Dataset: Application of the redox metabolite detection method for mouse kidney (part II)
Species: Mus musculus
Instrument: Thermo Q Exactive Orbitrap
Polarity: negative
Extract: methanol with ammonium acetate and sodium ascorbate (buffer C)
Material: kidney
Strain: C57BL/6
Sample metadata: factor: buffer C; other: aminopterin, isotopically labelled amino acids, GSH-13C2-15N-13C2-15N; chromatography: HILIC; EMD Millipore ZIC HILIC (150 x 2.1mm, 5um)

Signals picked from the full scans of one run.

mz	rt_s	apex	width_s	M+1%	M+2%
254.010	311	4.6e5	35	-	-
509.071	311	4.2e5	18	-	-
245.030	311	3.0e5	26	-	-
255.032	311	2.0e5	4	-	-
449.056	311	1.9e5	25	-	-
324.094	311	1.4e5	16	-	-
251.104	311	1.3e5	7	-	-
412.031	311	1.1e5	13	-	-
505.092	311	1.1e5	4	-	-
323.970	311	9.9e4	7	-	-
344.537	311	9.0e4	4	-	-
350.073	311	8.6e4	4	-	-
582.054	311	8.3e4	4	-	-
198.041	313	2.8e5	37	-	-
338.972	313	2.0e5	29	-	-
264.160	313	1.9e5	4	-	-
424.034	313	1.7e5	19	40	-
307.955	313	1.5e5	6	-	-
250.144	313	1.5e5	4	-	-
524.071	313	1.4e5	13	-	-
459.600	313	9.7e4	4	-	-
311.952	313	8.6e4	6	-	-
124.040	314	5.8e5	47	-	-
263.041	314	5.5e5	28	-	-
200.041	314	1.9e5	6	-	-
203.104	314	1.7e5	6	-	-
326.188	314	1.3e5	4	-	-
438.089	314	1.2e5	7	-	-
238.128	314	1.0e5	4	-	-
268.049	314	8.5e4	4	-	-
347.061	316	5.6e5	29	-	-
189.058	316	4.6e5	21	-	-
253.038	316	4.3e5	48	-	-
135.945	316	4.3e5	37	-	-
253.119	316	3.2e5	10	-	-
248.023	316	1.8e5	7	-	-
179.056	316	1.7e5	10	-	-
225.063	316	1.6e5	4	-	-
464.049	316	1.5e5	4	-	-
253.047	316	1.2e5	7	-	-
241.145	316	1.0e5	4	-	-
340.204	316	1.0e5	4	-	-
265.164	316	9.2e4	4	-	-
387.018	316	8.6e4	4	-	-
349.042	316	8.2e4	4	-	-
172.987	317	3.7e5	23	-	-
763.566	317	2.2e5	6	-	-
350.053	317	1.6e5	6	-	-
220.009	317	1.3e5	4	-	-
283.069	317	1.1e5	4	-	-
276.018	317	1.1e5	4	-	-
267.233	317	9.3e4	4	-	-
267.066	317	8.4e4	4	-	-
350.062	317	8.4e4	4	-	-
288.053	317	8.2e4	4	-	-
237.062	318	1.9e5	6	-	-
337.016	319	1.6e5	15	-	-
249.150	319	1.4e5	12	-	-
460.102	319	1.4e5	6	-	-
235.171	319	1.3e5	7	-	-
367.015	319	1.3e5	4	-	-
225.186	319	1.3e5	3	-	-
566.081	319	1.2e5	12	-	-
254.221	319	9.9e4	4	-	-
242.221	319	9.2e4	4	-	-
444.072	319	9.1e4	6	-	-
221.019	319	8.4e4	4	-	-
349.965	319	7.8e4	7	-	-
315.034	320	3.4e5	16	23	-
289.050	320	2.7e5	6	-	-
406.063	320	2.5e5	13	7	-
335.017	320	2.3e5	16	-	-
235.082	320	2.3e5	18	-	-
331.008	320	1.7e5	4	-	-
451.087	320	1.2e5	4	-	-
351.051	320	9.9e4	4	-	-
234.158	320	9.1e4	4	-	-
303.053	320	9.0e4	4	-	-
343.069	322	4.2e5	21	-	-
349.060	322	4.0e5	19	-	-
188.039	322	3.0e5	38	-	-
195.049	322	2.2e5	6	-	-
105.936	322	1.9e5	6	-	-
309.026	322	1.9e5	11	-	-
220.009	322	1.9e5	4	-	-
250.145	322	1.4e5	6	-	-
451.070	322	1.2e5	7	-	-
255.032	322	1.2e5	4	-	-
344.538	322	1.1e5	3	-	-
444.046	322	9.4e4	4	-	-
387.019	322	8.2e4	4	-	-
144.976	323	1.7e5	19	-	-
250.060	323	1.3e5	4	-	-
251.004	325	1.8e5	14	-	-
346.028	325	1.6e5	4	-	-
248.024	325	1.5e5	4	-	-
431.588	325	1.3e5	4	-	-
340.970	325	1.3e5	4	-	-
223.028	325	1.1e5	6	-	-
439.067	325	1.1e5	6	-	-
341.081	325	9.3e4	4	-	-
278.952	325	8.5e4	4	-	-
264.044	325	8.5e4	4	-	-
162.023	326	4.1e5	35	-	-
250.053	326	3.4e5	6	-	-
148.033	326	2.7e5	21	-	-
347.044	326	1.6e5	19	-	-
294.055	326	1.4e5	4	-	-
451.068	326	1.3e5	4	-	-
328.046	326	1.2e5	4	-	-
251.104	326	1.1e5	4	-	-
267.233	326	1.0e5	6	-	-
239.077	326	9.3e4	6	-	-
283.069	326	9.1e4	7	-	-
200.020	328	3.8e5	62	-	-
244.051	328	3.3e5	13	-	-
399.237	328	2.9e5	17	25	-
192.998	328	2.2e5	13	-	-
452.104	328	1.7e5	15	-	-
288.041	328	1.6e5	17	-	-
508.136	328	1.2e5	7	-	-
343.566	328	1.0e5	4	-	-
250.018	328	9.8e4	4	-	-
241.145	328	9.6e4	4	-	-
349.080	328	8.8e4	4	-	-
235.121	328	8.3e4	4	-	-
430.042	328	8.1e4	19	-	-
309.048	328	7.8e4	4	-	-
259.046	328	7.8e4	4	-	-
313.035	329	7.8e5	25	10	-
115.021	329	3.6e5	28	-	-
224.000	329	2.5e5	6	-	-
172.958	329	2.2e5	19	-	-
425.060	329	1.7e5	6	-	-
143.071	329	1.6e5	16	-	-
137.941	329	1.3e5	6	-	-
294.004	329	1.0e5	12	-	-
281.114	329	9.5e4	4	-	-
388.080	329	9.3e4	4	-	-
446.038	329	8.0e4	4	-	-
301.057	330	2.8e5	27	-	-
193.024	330	1.7e5	7	-	-
272.021	330	1.7e5	11	-	-
763.566	330	1.3e5	9	-	-
239.140	330	1.3e5	7	-	-
254.046	330	1.3e5	9	-	-
460.077	330	1.2e5	12	-	-
270.135	330	9.1e4	4	-	-
349.095	330	8.6e4	7	-	-
239.974	330	7.8e4	4	-	-
250.053	332	2.8e5	7	-	-
89.015	332	2.7e5	10	-	-
288.986	332	2.5e5	18	-	-
89.033	332	2.2e5	10	-	-
122.968	332	2.2e5	16	-	-
361.076	332	1.9e5	15	-	-
189.034	332	1.7e5	15	-	-
195.049	332	1.6e5	12	-	-
395.137	332	1.2e5	13	-	-
244.063	332	1.1e5	10	-	-
484.172	332	1.1e5	7	-	-
255.046	332	9.8e4	7	-	-
242.115	332	9.8e4	7	-	-
290.041	332	9.2e4	12	-	-
256.067	332	9.0e4	6	-	-
380.083	332	8.9e4	4	-	-
265.050	332	8.0e4	4	-	-
294.994	333	4.8e5	31	13	12
187.049	333	3.1e5	6	-	-
221.012	333	2.0e5	15	-	-
143.035	333	1.6e5	16	-	-
367.015	333	1.2e5	9	-	-
336.040	333	1.1e5	4	-	-
491.125	333	8.6e4	6	-	-
270.975	333	8.0e4	16	-	-
257.089	335	1.8e5	21	-	-
387.078	335	6.4e5	13	-	-
290.093	335	3.9e5	15	-	-
283.104	335	3.7e5	15	16	-
387.151	335	3.5e5	6	22	-
391.065	335	3.1e5	10	-	-
202.109	335	2.2e5	31	-	-
392.089	335	1.9e5	12	-	-
159.030	335	1.9e5	19	-	-
297.046	335	1.7e5	10	-	-
375.023	335	1.4e5	3	-	-
199.012	335	1.2e5	7	-	-
239.077	335	1.2e5	6	-	-
229.048	335	1.2e5	10	-	-
125.900	335	1.2e5	9	-	-
100.004	335	1.1e5	22	-	-
267.066	335	9.9e4	7	-	-
312.172	335	9.0e4	6	-	-
444.046	335	8.5e4	4	-	-
445.066	335	8.1e4	4	-	-
369.067	335	7.9e4	9	-	-
393.085	336	5.7e5	18	21	2
289.038	336	6.9e5	22	-	-
113.024	336	4.9e5	24	-	-
215.054	336	3.9e5	16	-	-
123.902	336	3.0e5	35	-	-
269.125	336	2.8e5	36	-	-
441.082	336	2.6e5	10	-	-
485.169	336	2.4e5	14	-	-
354.051	336	2.1e5	9	-	-
386.082	336	1.8e5	9	-	-
142.087	336	1.8e5	15	-	-
203.104	336	1.5e5	10	-	-
288.053	336	1.4e5	3	-	-
198.041	336	1.3e5	12	-	-
367.089	336	1.1e5	11	-	-
326.188	336	8.9e4	10	-	-
426.051	336	8.5e4	4	-	-
392.101	336	8.3e4	4	-	-
250.145	336	8.1e4	40	-	-
137.105	338	6.4e5	22	-	-
142.999	338	5.3e5	12	-	-
146.046	338	3.2e5	44	-	-
89.029	338	2.8e5	9	-	-
189.004	338	2.6e5	75	-	-
324.167	338	2.0e5	9	-	-
227.104	338	2.0e5	15	-	-
228.205	338	1.3e5	4	-	-
293.997	338	1.3e5	9	-	-
237.008	338	1.2e5	17	-	-
117.056	338	1.1e5	9	-	-
179.056	338	9.9e4	10	-	-
315.056	338	8.7e4	10	-	-
385.026	338	8.0e4	12	-	-
354.141	339	2.3e5	10	5	-
254.698	339	3.9e5	3	-	-
444.073	339	1.4e5	15	-	-
208.986	339	1.3e5	13	-	-
287.008	339	1.3e5	3	-	-
96.970	339	1.2e5	19	-	-
251.103	339	9.6e4	4	-	-
80.965	339	9.3e4	18	-	-
110.025	339	9.2e4	16	-	-
91.040	339	8.0e4	12	-	-
228.993	341	2.5e5	25	-	-
163.062	341	9.9e4	7	-	-
116.935	341	9.2e4	18	-	-
155.002	344	6.9e5	19	-	-
152.002	344	5.5e5	28	-	-
253.031	344	2.9e5	12	-	-
256.020	344	1.2e5	15	-	-
518.120	344	1.1e5	13	36	-
386.073	344	8.3e4	12	-	-
352.051	344	7.9e4	15	-	-
329.048	345	1.2e5	12	-	-
138.020	347	1.2e5	26	-	-
205.160	347	1.1e5	21	-	-
171.066	347	1.0e5	18	-	-
343.568	347	9.2e4	7	-	-
129.039	348	7.9e5	13	-	-
160.098	348	1.4e5	18	-	-
579.119	348	8.4e4	12	-	-
144.111	348	8.1e4	9	-	-
305.030	350	2.2e5	18	-	-
330.069	350	1.6e5	15	-	-
185.155	350	9.5e4	15	-	-
235.121	350	8.6e4	18	-	-
135.036	351	1.5e5	13	-	-
184.098	351	1.2e5	19	-	-
348.092	351	8.9e4	9	-	-
182.010	351	8.6e4	7	-	-
557.138	352	4.7e5	22	25	-
157.087	353	1.3e5	28	-	-
471.193	353	1.1e5	10	-	-
292.031	353	1.1e5	8	-	-
281.089	353	7.9e4	15	-	-
351.057	354	3.4e5	25	-	-
199.012	354	1.3e5	31	-	-
459.600	354	1.3e5	4	60	-
264.109	354	9.8e4	10	-	-
644.208	354	8.2e4	15	-	-
255.032	354	7.9e4	4	-	-
334.078	355	5.1e5	22	18	-
155.002	356	7.6e5	16	-	-
136.028	356	4.0e5	29	-	-
470.190	356	3.9e5	16	-	-
343.069	356	2.9e5	22	-	-
135.026	356	1.9e5	10	-	-
158.119	356	1.8e5	16	-	-
141.017	356	1.4e5	24	-	-
100.004	356	1.3e5	28	-	-
239.140	356	1.3e5	7	-	-
287.004	356	9.6e4	3	-	-
147.947	356	9.6e4	16	-	-
573.111	356	9.4e4	16	-	-
738.273	356	9.4e4	10	-	-
98.025	356	8.6e4	7	-	-
536.158	357	4.2e5	22	-	-
467.086	357	3.5e5	4	-	-
466.090	357	1.1e5	4	-	-
353.092	357	1.5e5	19	-	-
158.127	357	1.1e5	46	-	-
269.078	358	5.8e5	21	-	-
124.988	358	1.1e5	9	-	-
349.079	358	1.0e5	25	-	-
125.900	358	8.0e4	16	-	-
337.042	360	3.2e5	12	14	-
135.026	360	1.6e5	13	-	-
351.105	360	1.5e5	16	-	-
267.093	360	1.4e5	6	-	-
74.025	360	1.1e5	21	-	-
323.062	360	1.1e5	40	-	-
405.171	360	9.8e4	7	-	-
464.076	360	8.5e4	7	-	-
278.034	360	8.4e4	4	-	-
443.095	360	8.3e4	8	-	-
674.219	360	8.2e4	16	-	-
116.035	361	7.8e5	22	-	-
264.019	361	3.8e5	22	10	-
308.045	361	2.3e5	22	-	-
231.099	361	1.5e5	15	-	-
769.318	361	1.5e5	13	-	-
129.014	361	1.2e5	7	-	-
208.986	361	1.1e5	10	-	-
388.100	361	9.9e4	8	-	-
262.058	361	8.0e4	6	-	-
452.593	363	1.7e5	10	45	-
217.083	363	7.4e5	9	-	-
196.073	363	4.9e5	9	-	-
177.041	363	2.2e5	37	-	-
230.115	363	1.7e5	8	-	-
382.045	363	1.6e5	10	-	-
652.236	363	1.5e5	16	-	-
100.012	363	1.2e5	25	-	-
537.159	363	1.0e5	19	-	-
258.135	363	1.0e5	7	-	-
475.352	363	9.9e4	12	-	-
112.986	363	9.8e4	47	-	-
364.035	363	8.5e4	7	-	-
150.017	364	5.6e5	9	-	-
268.070	364	5.4e5	23	-	-
130.040	364	4.8e5	7	-	-
147.066	364	4.7e5	7	-	-
347.037	364	4.7e5	6	19	-
418.098	364	3.4e5	6	19	-
129.032	364	3.1e5	7	-	-
133.014	364	2.9e5	16	-	-
149.045	364	2.8e5	6	-	-
385.157	364	2.6e5	12	18	-
459.101	364	2.2e5	14	74	-
190.072	364	2.0e5	6	-	-
139.051	364	1.8e5	9	-	-
322.114	364	1.7e5	6	-	-
124.988	364	1.6e5	13	-	-
245.114	364	1.6e5	6	-	-
279.061	364	1.5e5	7	-	-
129.024	364	1.4e5	6	-	-
311.062	364	1.4e5	3	-	-
185.118	364	1.1e5	12	-	-
130.042	364	9.9e4	7	-	-
323.038	364	9.4e4	4	-	-
422.109	364	8.4e4	7	-	-
291.036	364	8.1e4	11	-	-
341.073	364	8.0e4	4	-	-
243.135	364	7.9e4	4	-	-
277.050	365	3.4e5	16	19	-
137.025	366	6.6e5	7	-	-
103.040	366	6.0e5	13	-	-
244.094	366	4.6e5	10	12	18
267.058	366	3.2e5	18	-	-
406.135	366	2.8e5	19	20	-
233.155	366	2.6e5	9	-	-
276.018	366	2.4e5	12	5	-
265.119	366	2.0e5	8	29	-
240.124	366	1.8e5	7	-	-
424.579	366	1.7e5	12	-	-
458.117	366	1.6e5	19	32	-
356.129	366	1.6e5	7	-	-
120.038	366	1.5e5	7	-	-
324.073	366	1.3e5	8	-	-
294.179	366	1.2e5	4	-	-
460.608	366	1.2e5	15	7	-
324.034	366	8.8e4	8	-	-
245.030	366	7.8e4	6	-	-
467.086	367	1.1e5	4	-	-
290.088	367	3.9e5	12	13	-
217.119	367	3.6e5	12	-	-
219.015	367	1.9e5	10	-	-
285.146	367	1.6e5	10	-	-
173.540	367	1.5e5	13	-	-
379.072	367	1.4e5	7	-	-
126.905	367	1.3e5	7	-	-
130.931	367	1.1e5	13	-	-
146.018	367	1.1e5	37	-	-
194.013	367	1.0e5	9	-	-
433.114	367	1.0e5	9	-	-
549.116	367	9.0e4	6	11	-
344.538	367	8.9e4	12	-	-
323.101	367	8.9e4	10	-	-
83.014	369	6.5e5	41	-	-
95.980	369	4.7e5	170	-	-
216.088	369	3.4e5	15	-	-
100.053	369	3.1e5	13	-	-
203.020	369	2.6e5	12	-	-
463.072	369	2.5e5	29	28	-
